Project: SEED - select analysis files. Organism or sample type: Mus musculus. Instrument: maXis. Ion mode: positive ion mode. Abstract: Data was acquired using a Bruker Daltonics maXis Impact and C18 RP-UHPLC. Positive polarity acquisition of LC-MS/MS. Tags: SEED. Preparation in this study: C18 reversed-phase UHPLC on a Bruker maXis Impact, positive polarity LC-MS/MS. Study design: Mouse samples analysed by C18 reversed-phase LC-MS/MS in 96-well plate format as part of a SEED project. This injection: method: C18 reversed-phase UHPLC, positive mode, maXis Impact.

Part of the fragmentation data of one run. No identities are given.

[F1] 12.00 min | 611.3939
Intense, above 50% of base peak: [611.403]
Faint, below 15%: [609.408 609.304 588.407 311.295 309.281 226.956 200.955 115.087 87.046]

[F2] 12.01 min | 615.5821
Intense, above 50% of base peak: [615.584]
Moderate, 15-50%: [613.429 612.398 604.476]
Faint, below 15%: [613.082 611.894 602.462 226.951 217.107 216.923 216.136 202.120 158.965 87.045]

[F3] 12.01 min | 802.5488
Intense, above 50% of base peak: [802.542 226.952]
Moderate, 15-50%: [362.924 87.045]
Faint, below 15%: [800.552 799.544 798.887 430.915 227.960 216.924 203.129 158.964]

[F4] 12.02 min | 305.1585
Intense, above 50% of base peak: [305.158]
Moderate, 15-50%: [303.144]
Faint, below 15%: [91.055]

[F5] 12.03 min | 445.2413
Intense, above 50% of base peak: [445.242]
Moderate, 15-50%: [399.242]
Faint, below 15%: [443.338 400.233 226.958 158.965 90.977]

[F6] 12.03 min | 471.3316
Intense, above 50% of base peak: [471.331]
Faint, below 15%: [469.315 200.950]

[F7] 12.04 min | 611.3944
Intense, above 50% of base peak: [611.400]
Moderate, 15-50%: [158.966]
Faint, below 15%: [609.393 609.313 588.387 309.281 226.950 216.927 200.953 115.088 90.977 87.045]

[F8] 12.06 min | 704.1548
Intense, above 50% of base peak: [226.952 87.045]
Moderate, 15-50%: [702.489 701.484 690.139 341.196 261.167 229.144 216.922 203.128 200.122 158.963]
Faint, below 15%: [690.796 690.459 362.929 145.083 117.091 90.975 81.033]

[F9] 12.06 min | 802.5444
Intense, above 50% of base peak: [802.545]
Moderate, 15-50%: [226.951 87.044]
Faint, below 15%: [800.048 799.559 799.207 798.892 787.212 778.180 430.917 362.926 359.202 261.169 243.944 229.146 216.926 203.130 200.118]

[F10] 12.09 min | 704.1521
Intense, above 50% of base peak: [226.952 87.044]
Moderate, 15-50%: [702.492 701.484 690.475 690.125 417.252 362.930 203.127 158.965]
Faint, below 15%: [700.472 690.789 533.328 475.290 394.244 359.204 319.219 287.188 233.175 216.918 204.130 200.123 175.136]

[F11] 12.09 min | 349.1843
Intense, above 50% of base peak: [349.184]
Moderate, 15-50%: [347.168]
Faint, below 15%: [80.949]

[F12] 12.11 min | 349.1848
Intense, above 50% of base peak: [349.185]
Moderate, 15-50%: [347.168]
Faint, below 15%: [333.152 90.977]

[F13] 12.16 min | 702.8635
Intense, above 50% of base peak: [226.952]
Moderate, 15-50%: [362.927 158.964]
Faint, below 15%: [699.463 430.914 227.955 90.977 87.045]

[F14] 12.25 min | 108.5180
Intense, above 50% of base peak: [106.016 101.948 97.007 88.005 57.936]
Moderate, 15-50%: [99.945 92.948]
